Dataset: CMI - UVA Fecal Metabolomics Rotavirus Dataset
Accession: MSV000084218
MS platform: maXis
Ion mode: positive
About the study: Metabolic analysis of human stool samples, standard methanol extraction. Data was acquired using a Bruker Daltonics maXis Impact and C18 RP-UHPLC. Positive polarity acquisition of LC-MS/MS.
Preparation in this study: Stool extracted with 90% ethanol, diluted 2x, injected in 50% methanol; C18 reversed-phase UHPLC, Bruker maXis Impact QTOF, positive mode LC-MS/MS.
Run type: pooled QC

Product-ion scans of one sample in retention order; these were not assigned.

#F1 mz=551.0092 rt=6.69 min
mz	relative abundance
95.011	584
115.964	999
117.961	325
133.973	368
166.951	232
471.989	551
480.986	329
481.991	249
526.487	219
527.999	421
528.986	266
536.995	498
537.989	322
539.493	219

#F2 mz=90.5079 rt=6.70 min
mz	relative abundance
78.000	320
78.991	328
87.002	96
88.008	999
89.000	296

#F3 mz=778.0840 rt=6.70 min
mz	relative abundance
164.057	176
177.114	156
206.929	116
208.925	163
213.127	139
243.014	169
261.182	126
301.070	153
341.310	113
473.255	110
647.440	120
665.824	110
693.998	999
736.032	176

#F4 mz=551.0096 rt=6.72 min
mz	relative abundance
95.011	347
115.965	999
117.961	408
133.974	332
184.964	213
212.918	166
216.956	175
441.469	163
471.988	303
477.393	163
480.989	282
513.785	140
527.993	329
537.002	253

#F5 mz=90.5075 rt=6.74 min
mz	relative abundance
78.997	374
85.942	67
87.002	229
88.005	999

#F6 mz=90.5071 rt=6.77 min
mz	relative abundance
85.015	653
87.005	474
88.003	423
88.028	768
89.001	999

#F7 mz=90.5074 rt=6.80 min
mz	relative abundance
79.019	119
79.998	328
87.004	917
88.004	999

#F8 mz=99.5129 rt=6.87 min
mz	relative abundance
79.001	33
87.004	115
88.005	613
89.002	121
96.009	126
97.010	999
98.008	239

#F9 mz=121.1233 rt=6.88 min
mz	relative abundance
75.924	459
75.950	432
77.042	594
78.922	364
79.003	635
88.023	446
89.002	554
97.010	999
97.992	338
106.014	446
109.018	594
114.980	378
115.965	716
116.976	621

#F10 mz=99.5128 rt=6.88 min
mz	relative abundance
78.999	137
79.998	59
84.000	39
85.023	34
87.006	141
88.005	608
89.004	61
96.011	187
97.010	999
98.008	415

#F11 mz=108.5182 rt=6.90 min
mz	relative abundance
77.999	113
79.000	160
87.005	677
88.007	658
92.905	113
96.010	999
97.010	598
97.030	135
98.007	247
102.942	103
105.016	157
106.014	558
106.993	113
107.017	210

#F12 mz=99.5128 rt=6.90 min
mz	relative abundance
83.999	41
84.951	55
87.006	170
88.005	622
89.002	315
92.946	48
93.006	88
96.010	141
97.010	999
98.008	236

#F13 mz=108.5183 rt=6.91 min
mz	relative abundance
77.002	111
86.009	111
87.005	999
88.002	301
89.003	140
95.012	228
96.013	254
97.009	295
98.013	494
99.865	114
105.017	166
105.918	213
106.015	371
107.011	91

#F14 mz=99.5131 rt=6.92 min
mz	relative abundance
75.948	38
78.000	65
78.998	96
79.052	38
84.944	38
87.006	99
88.006	547
88.061	40
89.003	194
93.003	41
96.010	46
97.010	999
97.088	54
98.007	299

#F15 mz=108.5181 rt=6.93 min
mz	relative abundance
77.002	149
77.999	474
82.996	123
87.004	762
88.005	169
96.009	999
96.034	94
97.008	123
98.010	227
100.015	114
104.015	146
106.014	185
106.101	140
107.017	172

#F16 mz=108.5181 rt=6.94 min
mz	relative abundance
78.001	170
86.005	218
87.004	757
88.004	335
95.011	73
96.010	999
96.950	194
97.011	640
98.008	320
98.940	155
106.016	640
107.013	335

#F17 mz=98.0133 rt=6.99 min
mz	relative abundance
77.998	163
78.999	148
87.008	138
88.005	999
96.012	395

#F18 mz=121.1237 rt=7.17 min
mz	relative abundance
80.941	156
89.002	192
92.898	206
92.951	188
97.010	999
99.002	183
106.081	229
107.015	147
110.017	330
112.968	147
115.965	234
116.961	270
117.961	170
119.024	183

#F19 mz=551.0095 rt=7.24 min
mz	relative abundance
95.011	257
115.965	999
117.961	431
119.956	423
133.977	274
164.962	245
237.948	207
247.936	278
471.985	220
498.488	249
527.994	929
536.994	336
538.508	216
539.987	245

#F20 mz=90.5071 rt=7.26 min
mz	relative abundance
79.000	176
83.998	294
88.006	999

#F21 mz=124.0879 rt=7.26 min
mz	relative abundance
80.057	101
84.043	146
84.062	154
115.962	340
116.973	651
118.855	97
124.089	999

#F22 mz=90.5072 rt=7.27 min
mz	relative abundance
78.927	384
78.997	92
79.018	307
79.997	277
88.005	999
89.002	722

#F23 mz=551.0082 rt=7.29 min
mz	relative abundance
115.966	927
117.960	676
133.975	637
190.906	434
299.060	497
355.069	381
368.981	314
472.476	275
480.988	999
509.992	280
527.985	396
528.495	483
537.003	748
538.001	444

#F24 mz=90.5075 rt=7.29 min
mz	relative abundance
78.998	380
86.940	420
87.009	509
88.006	999
89.003	380

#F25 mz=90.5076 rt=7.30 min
mz	relative abundance
88.004	999
88.024	199
89.002	562

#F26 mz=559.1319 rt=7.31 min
mz	relative abundance
89.037	37
89.060	31
166.096	34
207.031	36
223.064	29
235.818	39
265.009	28
292.922	37
313.912	30
356.079	38
419.423	37
474.678	35
510.776	30
559.133	999

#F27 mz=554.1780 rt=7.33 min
mz	relative abundance
117.961	265
207.034	323
209.012	275
223.066	513
225.045	897
267.000	313
268.975	258
299.064	697
355.068	859
371.099	999
480.989	323
528.993	333
537.002	472
537.990	309

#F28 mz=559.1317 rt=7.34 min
mz	relative abundance
158.117	28
174.902	19
223.064	29
225.048	46
225.075	28
227.045	31
276.136	17
284.053	22
299.065	23
355.069	36
356.074	21
357.068	40
377.091	19
559.133	999

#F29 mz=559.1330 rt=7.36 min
mz	relative abundance
175.096	28
197.084	24
205.062	26
220.968	29
223.064	31
224.066	63
225.044	37
266.991	27
285.018	29
287.006	24
357.084	33
432.088	25
538.795	27
559.131	999

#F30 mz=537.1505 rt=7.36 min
mz	relative abundance
191.002	183
207.034	247
223.065	142
225.043	305
226.046	223
251.052	174
267.998	183
283.038	210
285.010	260
299.059	443
355.069	999
356.070	294
371.094	148
373.098	202

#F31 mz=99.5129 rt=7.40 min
mz	relative abundance
78.998	49
79.996	48
88.005	385
89.003	142
97.010	999
98.008	297

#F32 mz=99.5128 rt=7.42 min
mz	relative abundance
78.999	99
83.997	80
87.003	63
88.005	626
89.002	175
97.010	999
98.007	430

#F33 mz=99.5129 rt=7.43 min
mz	relative abundance
79.001	127
79.997	52
84.000	38
88.005	399
89.003	136
96.008	30
97.010	999
98.008	192

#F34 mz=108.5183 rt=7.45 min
mz	relative abundance
77.999	112
78.999	119
83.990	145
85.008	198
87.005	447
88.005	306
88.999	157
93.004	130
96.012	157
97.010	999
97.936	171
98.015	343
100.996	194
106.012	164

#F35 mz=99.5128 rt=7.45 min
mz	relative abundance
78.999	188
79.997	37
83.997	88
88.005	831
88.965	54
89.005	154
93.005	33
96.012	32
96.978	35
97.010	999
98.007	253

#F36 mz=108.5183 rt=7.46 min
mz	relative abundance
76.934	167
81.937	186
87.004	488
88.005	400
89.001	167
89.901	153
96.009	362
97.012	999
98.012	739
106.016	381

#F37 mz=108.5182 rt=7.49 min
mz	relative abundance
84.994	301
87.006	427
88.006	470
89.007	218
96.009	242
97.009	999
97.056	87
98.009	456
105.978	179
106.016	335
107.016	291

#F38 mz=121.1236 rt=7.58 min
mz	relative abundance
77.005	240
79.997	209
83.997	310
89.002	493
97.009	999
98.008	272
100.013	461
105.952	228
107.013	544
115.024	386
115.965	424
116.018	278
116.970	253
119.021	221

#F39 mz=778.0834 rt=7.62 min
mz	relative abundance
133.085	146
187.900	146
221.902	140
233.994	143
317.940	153
355.069	296
429.960	200
449.970	331
541.967	156
561.971	153
603.545	204
620.402	143
693.990	999
736.030	226

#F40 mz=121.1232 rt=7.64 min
mz	relative abundance
78.932	193
78.999	204
82.940	220
97.011	730
98.006	414
98.027	242
98.962	269
101.014	301
107.015	199
111.018	210
115.966	999
116.948	172
116.974	414
118.972	290

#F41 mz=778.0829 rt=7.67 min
mz	relative abundance
154.001	151
191.004	155
207.035	215
211.009	148
228.909	158
241.943	204
308.764	162
317.927	162
428.765	165
429.097	232
467.667	162
584.717	162
693.987	999
736.045	496

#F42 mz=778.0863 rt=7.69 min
mz	relative abundance
124.085	391
219.123	152
243.942	243
245.938	337
282.059	163
297.076	235
297.934	322
318.935	152
381.308	156
389.940	152
407.964	181
541.973	145
693.995	999
736.037	699

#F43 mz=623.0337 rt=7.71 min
mz	relative abundance
212.912	418
225.931	376
227.931	353
243.943	376
245.947	441
254.925	372
285.955	385
290.937	376
393.972	395
413.982	311
476.001	525
540.008	999
558.020	548
623.042	915

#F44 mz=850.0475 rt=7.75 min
mz	relative abundance
228.911	38
299.927	31
563.966	44
655.978	37
808.000	999
809.009	157
850.051	102

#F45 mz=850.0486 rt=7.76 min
mz	relative abundance
155.989	34
245.941	52
248.913	32
319.945	37
431.942	36
675.983	71
695.991	44
808.003	999
809.007	183
850.047	163

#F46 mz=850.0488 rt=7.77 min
mz	relative abundance
167.938	37
229.927	37
245.938	61
246.924	46
248.919	60
256.970	35
299.929	37
655.975	50
675.988	91
808.000	999
809.004	188
850.050	140

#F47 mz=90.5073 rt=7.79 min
mz	relative abundance
81.993	229
88.004	999

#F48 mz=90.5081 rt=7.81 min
mz	relative abundance
76.934	90
83.995	185
88.004	999
89.001	155

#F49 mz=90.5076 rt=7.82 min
mz	relative abundance
79.016	223
84.944	131
88.004	999

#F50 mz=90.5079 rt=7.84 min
mz	relative abundance
78.999	408
83.938	95
83.997	137
87.007	214
88.005	999
89.005	450

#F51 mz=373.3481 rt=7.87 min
mz	relative abundance
95.015	350
99.063	187
117.073	294
118.076	182
180.044	182
212.027	177
226.049	205
283.041	182
285.797	201
313.293	177
331.304	999
332.308	201
350.316	173
357.063	233

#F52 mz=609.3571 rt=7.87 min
mz	relative abundance
113.060	108
178.048	89
181.019	108
246.049	91
255.831	99
281.061	123
299.060	116
355.082	188
356.076	193
360.036	89
371.105	178
569.354	166
606.480	111
609.362	999

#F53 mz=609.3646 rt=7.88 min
mz	relative abundance
80.952	240
123.079	172
159.969	190
165.057	185
203.998	212
223.067	203
263.792	190
285.012	208
296.159	199
296.898	176
355.070	230
357.072	181
435.227	181
609.365	999

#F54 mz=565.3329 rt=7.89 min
mz	relative abundance
139.893	100
151.146	106
167.927	118
210.983	97
221.087	97
258.140	103
268.257	103
282.297	112
326.148	106
331.291	141
353.288	141
360.175	106
524.413	118
565.333	999

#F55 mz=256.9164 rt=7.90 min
mz	relative abundance
77.006	188
85.101	136
115.968	310
123.049	123
138.090	174
139.992	262
151.008	140
167.107	136
179.113	130
210.891	147
214.911	130
233.905	999
237.188	143
251.909	300

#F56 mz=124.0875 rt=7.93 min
mz	relative abundance
83.065	190
91.004	75
105.029	146
105.954	109
107.063	60
115.962	125
116.973	211
124.090	999

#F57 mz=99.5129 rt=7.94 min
mz	relative abundance
79.000	72
83.998	37
88.005	536
89.002	198
97.010	999
98.007	337

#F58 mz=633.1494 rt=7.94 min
mz	relative abundance
89.061	55
146.999	49
163.064	54
202.853	59
225.045	99
227.043	56
228.064	48
268.977	48
299.068	121
301.060	51
302.068	54
374.108	62
415.193	55
633.151	999

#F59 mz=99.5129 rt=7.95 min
mz	relative abundance
78.999	284
83.999	35
84.995	32
88.004	503
89.003	133
97.010	999
98.008	413

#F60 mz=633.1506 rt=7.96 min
mz	relative abundance
97.062	31
135.115	33
225.045	70
226.043	35
269.983	33
270.109	31
299.064	61
355.074	100
356.985	31
357.077	113
358.069	55
373.105	117
374.097	41
633.147	999

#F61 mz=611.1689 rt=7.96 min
mz	relative abundance
209.010	270
223.068	470
224.071	217
225.044	430
268.991	265
285.014	375
299.065	302
355.070	999
356.076	196
359.029	234
371.102	762
373.093	221
429.086	187
609.363	526

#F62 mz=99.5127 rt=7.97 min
mz	relative abundance
78.998	77
83.996	32
88.005	415
89.002	71
91.989	42
93.001	34
97.010	999
97.953	33
98.007	246

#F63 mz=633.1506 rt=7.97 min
mz	relative abundance
169.053	40
225.044	69
248.992	36
299.060	69
300.072	61
341.013	41
355.072	83
356.072	38
357.061	31
358.072	62
359.073	44
371.112	33
373.095	54
633.150	999

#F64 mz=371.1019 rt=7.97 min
mz	relative abundance
81.071	187
91.058	177
95.018	135
267.004	183
268.001	133
268.982	429
285.010	408
287.010	109
299.059	128
303.018	143
331.306	225
332.301	101
355.073	999
356.079	212

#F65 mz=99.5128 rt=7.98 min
mz	relative abundance
79.000	60
79.997	40
88.005	469
89.004	61
97.010	999
98.008	172

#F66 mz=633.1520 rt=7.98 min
mz	relative abundance
133.089	41
225.043	84
226.035	39
267.008	37
268.983	33
285.001	52
300.059	48
355.071	69
356.077	44
357.072	66
372.105	35
373.110	103
431.082	32
633.151	999

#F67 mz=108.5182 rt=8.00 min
mz	relative abundance
78.003	207
79.938	171
87.006	166
97.008	999
98.015	999
107.011	207

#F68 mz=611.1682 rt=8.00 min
mz	relative abundance
149.048	221
223.061	226
224.062	249
225.046	205
267.003	190
285.012	284
286.014	190
299.063	291
355.070	999
356.071	383
371.101	400
373.094	183
429.085	188
609.373	576

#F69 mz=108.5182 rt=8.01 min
mz	relative abundance
76.931	152
83.940	92
87.006	111
88.007	289
89.003	250
97.010	466
98.016	238
106.015	999

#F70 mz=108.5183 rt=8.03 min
mz	relative abundance
77.100	150
79.000	266
86.008	158
88.005	999
89.000	166
91.903	112
96.009	158
97.010	609
98.009	355
106.015	243

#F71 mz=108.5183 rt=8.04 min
mz	relative abundance
78.999	651
79.947	293
81.068	284
89.001	339
89.060	101
94.013	312
97.008	999
98.010	944
100.013	293
102.960	339
106.016	880
107.010	752

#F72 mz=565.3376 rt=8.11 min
mz	relative abundance
85.100	138
95.091	141
137.132	147
179.003	126
191.023	111
202.023	153
221.116	117
235.129	111
282.281	864
283.289	162
310.314	264
311.314	174
327.336	219
565.332	999

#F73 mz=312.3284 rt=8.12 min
mz	relative abundance
82.079	163
105.072	100
113.064	120
120.095	71
137.098	77
186.905	71
195.138	86
204.885	91
205.007	111
226.999	63
238.082	80
238.874	91
247.969	77
312.331	999

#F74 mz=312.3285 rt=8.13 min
mz	relative abundance
85.029	66
88.076	106
97.101	64
102.089	68
109.071	104
117.993	81
133.931	76
162.073	100
184.109	68
189.128	64
218.872	89
258.867	70
293.311	108
312.329	999

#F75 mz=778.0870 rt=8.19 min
mz	relative abundance
89.058	100
175.993	88
177.994	82
241.952	102
297.925	155
317.929	98
462.984	109
530.827	92
533.665	84
578.724	84
603.531	94
693.995	999
694.986	241
736.033	269

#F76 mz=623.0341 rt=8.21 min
mz	relative abundance
212.913	518
227.925	484
228.910	436
229.922	409
232.925	428
245.939	999
246.925	425
254.926	409
331.958	616
351.963	507
413.974	575
415.972	409
477.992	579
623.030	973

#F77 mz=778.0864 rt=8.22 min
mz	relative abundance
97.064	75
154.997	71
190.904	82
215.970	122
371.103	75
449.962	65
541.974	80
561.977	158
605.542	96
608.564	89
693.996	999
694.982	147
736.054	151
737.028	65

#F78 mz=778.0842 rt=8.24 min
mz	relative abundance
119.957	102
195.001	148
244.924	119
369.963	106
371.102	181
414.688	104
429.950	157
449.968	167
605.555	114
606.561	273
655.975	114
693.992	999
694.991	232
736.042	416

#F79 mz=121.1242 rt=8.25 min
mz	relative abundance
78.933	359
88.005	376
89.003	333
94.997	299
99.008	427
100.015	666
103.956	256
107.015	751
109.019	854
111.020	700
114.981	632
115.965	470
117.961	999
118.030	384

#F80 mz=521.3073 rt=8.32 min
mz	relative abundance
109.099	87
112.016	85
225.048	134
239.099	85
261.901	76
267.004	94
291.115	87
299.066	274
363.698	100
410.742	94
453.108	85
467.712	107
493.684	80
521.310	999

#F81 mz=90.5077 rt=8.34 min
mz	relative abundance
79.996	277
88.006	999
89.001	528

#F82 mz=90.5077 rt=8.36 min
mz	relative abundance
78.999	684
88.003	999

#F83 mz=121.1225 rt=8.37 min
mz	relative abundance
91.988	265
94.943	179
97.012	999
98.007	238
100.890	298
103.056	278
103.957	463
105.068	218
106.012	245
107.012	265
108.990	251
115.961	780
117.954	258
118.972	232

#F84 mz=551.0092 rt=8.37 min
mz	relative abundance
95.012	767
115.966	549
117.960	999
131.086	298
175.071	232
228.895	213
303.838	227
305.242	194
349.225	199
480.992	549
481.978	204
498.473	232
532.538	237
537.994	360

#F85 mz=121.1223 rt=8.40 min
mz	relative abundance
78.930	177
96.942	256
97.011	463
98.012	329
99.008	219
100.012	353
106.018	999
107.010	225
115.012	317
115.966	725
117.945	238
117.959	158

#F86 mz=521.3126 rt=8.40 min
mz	relative abundance
95.085	157
168.057	106
205.089	114
225.044	340
235.782	134
245.889	163
279.153	143
283.015	106
285.810	128
299.069	294
346.008	114
490.758	111
519.299	134
521.312	999

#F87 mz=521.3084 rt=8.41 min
mz	relative abundance
83.077	79
95.089	91
137.137	79
155.035	77
189.866	118
198.173	91
216.116	93
221.155	93
237.888	91
284.929	118
299.057	79
351.165	91
354.963	84
521.310	999

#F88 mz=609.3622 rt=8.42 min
mz	relative abundance
109.101	68
131.083	59
146.916	58
155.025	94
217.055	91
247.093	63
248.983	66
271.148	58
283.121	82
323.912	68
408.327	65
412.931	61
449.860	84
609.362	999

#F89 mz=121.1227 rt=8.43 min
mz	relative abundance
76.934	255
80.931	278
81.069	360
88.005	999
93.066	218
95.017	255
97.012	736
103.045	300
103.955	120
108.871	218
109.020	390
115.965	586
116.978	315
117.963	654

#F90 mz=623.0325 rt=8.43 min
mz	relative abundance
168.005	401
227.926	488
228.912	346
245.937	999
267.947	339
269.938	598
274.940	357
289.944	656
351.961	350
393.972	387
413.974	554
455.986	375
540.009	747
623.027	973

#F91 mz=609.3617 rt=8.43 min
mz	relative abundance
80.951	64
104.943	60
123.115	64
190.995	58
238.884	67
239.040	62
300.110	66
343.175	71
344.981	58
409.343	74
441.342	60
526.823	81
594.335	67
609.360	999
